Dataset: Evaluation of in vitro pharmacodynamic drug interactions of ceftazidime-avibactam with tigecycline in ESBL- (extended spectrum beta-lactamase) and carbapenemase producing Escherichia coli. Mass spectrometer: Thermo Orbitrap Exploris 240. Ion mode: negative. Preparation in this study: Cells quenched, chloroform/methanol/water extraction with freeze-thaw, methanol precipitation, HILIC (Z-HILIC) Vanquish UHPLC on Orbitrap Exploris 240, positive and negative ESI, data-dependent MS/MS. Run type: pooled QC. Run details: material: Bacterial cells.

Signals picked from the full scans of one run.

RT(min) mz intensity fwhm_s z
9.88 230.0396 5.6e5 7 1
9.88 227.0651 3.4e5 6 1
9.88 141.0135 1.4e5 11 -
9.89 73.0295 3.5e5 4 -
9.89 179.0563 2.6e5 16 1
9.95 141.0403 8.8e4 9 -
9.96 116.9726 1.3e5 14 -
9.98 132.8680 3.2e5 102 -
9.99 61.0182 1.9e6 3 -
10.01 125.0433 3.8e5 7 -
10.01 130.9923 1.3e5 7 -
10.02 284.1366 1.5e5 6 1
10.02 136.8634 9.2e4 81 -
10.03 83.0251 4.3e5 4 -
10.03 134.8650 1.5e5 31 -
10.04 156.9910 7.1e5 22 -
10.05 179.0383 1.6e5 16 -
10.05 242.0856 1.2e5 45 -
10.07 61.0182 1.9e6 4 -
10.07 142.0204 5.3e5 4 -
10.09 108.0425 1.3e6 2 -
10.09 89.0245 3.9e5 40 -
10.09 83.0252 3.8e5 5 -
10.10 73.0296 3.8e5 5 -
10.13 61.0182 2.1e6 6 -
10.13 250.9817 1.4e5 57 -
10.14 142.0204 4.8e5 5 -
10.14 154.0624 1.3e5 17 -
10.15 190.0457 8.2e5 9 1
10.15 77.0286 5.4e5 4 -
10.15 245.0600 5.0e5 24 -
10.15 291.1142 2.2e5 8 -
10.15 251.0774 1.7e5 5 1
10.15 278.0006 1.1e5 35 -
10.15 159.0792 9.2e4 11 -
10.16 239.0742 1.0e6 6 -
10.16 282.0078 1.2e5 6 -
10.16 107.0392 1.1e5 7 -
10.17 166.0012 2.0e5 10 -
10.17 272.0487 9.6e4 9 -
10.18 61.0181 2.1e6 3 -
10.18 127.0014 6.3e5 6 -
10.19 155.0019 3.2e5 25 -
10.19 235.9738 1.3e5 131 -
10.23 60.0198 9.3e4 9 -
10.24 259.1301 1.2e5 7 1
10.27 61.0181 2.0e6 4 -
10.27 127.0014 6.1e5 2 -
10.28 377.0923 1.2e5 67 -
10.28 134.8662 9.7e4 66 -
10.29 193.0201 7.6e5 6 -
10.29 89.0245 3.7e5 4 -
10.30 61.0181 2.0e6 5 -
10.30 321.0496 1.7e5 8 1
10.31 232.9248 1.1e5 104 -
10.32 106.0412 9.8e4 5 -
10.36 73.0295 4.2e5 9 -
10.38 61.0181 2.0e6 6 -
10.40 89.0245 3.4e5 4 -
10.44 73.0295 3.9e5 6 -
10.45 237.0617 1.1e5 25 -
10.45 588.0999 8.6e4 5 1
10.46 61.0181 1.8e6 2 -
10.47 127.0014 6.0e5 6 -
10.48 61.0181 2.0e6 5 -
10.48 259.1300 1.5e5 6 1
10.49 179.0383 1.3e5 18 -
10.50 256.1304 4.8e5 7 1
10.50 131.0351 2.8e5 6 1
10.51 172.9581 2.8e5 81 -
10.52 127.0014 4.9e5 4 -
10.53 73.0295 3.9e5 6 -
10.55 61.0181 2.0e6 7 -
10.58 116.9726 1.1e5 7 -
10.59 61.0181 2.0e6 4 -
10.59 127.0014 4.9e5 7 -
10.59 158.9392 2.6e5 37 -
10.61 89.0245 3.5e5 47 -
10.62 61.0182 1.9e6 2 -
10.65 61.0182 2.0e6 3 -
10.65 245.1144 1.2e5 6 1
10.66 156.9910 6.4e5 29 -
10.71 160.0825 7.1e5 9 -
10.71 73.0295 4.0e5 8 -
10.75 142.0204 2.9e5 4 -
10.76 116.9726 1.1e5 35 -
10.78 131.0351 3.9e5 4 -
10.79 73.0295 3.9e5 7 -
10.79 330.0612 1.2e5 9 -
10.81 65.0146 1.6e5 124 -
10.82 106.0412 1.1e5 3 -
10.82 68.0142 8.1e4 123 -
10.85 61.0182 1.9e6 4 -
10.85 172.9580 2.8e5 29 -
10.88 60.0181 9.5e4 6 -
10.89 127.0014 4.2e5 7 -
10.91 131.0351 3.9e5 7 -
10.92 61.0182 1.9e6 5 -
10.92 410.5641 2.3e5 7 2
10.96 245.1143 6.1e5 6 1
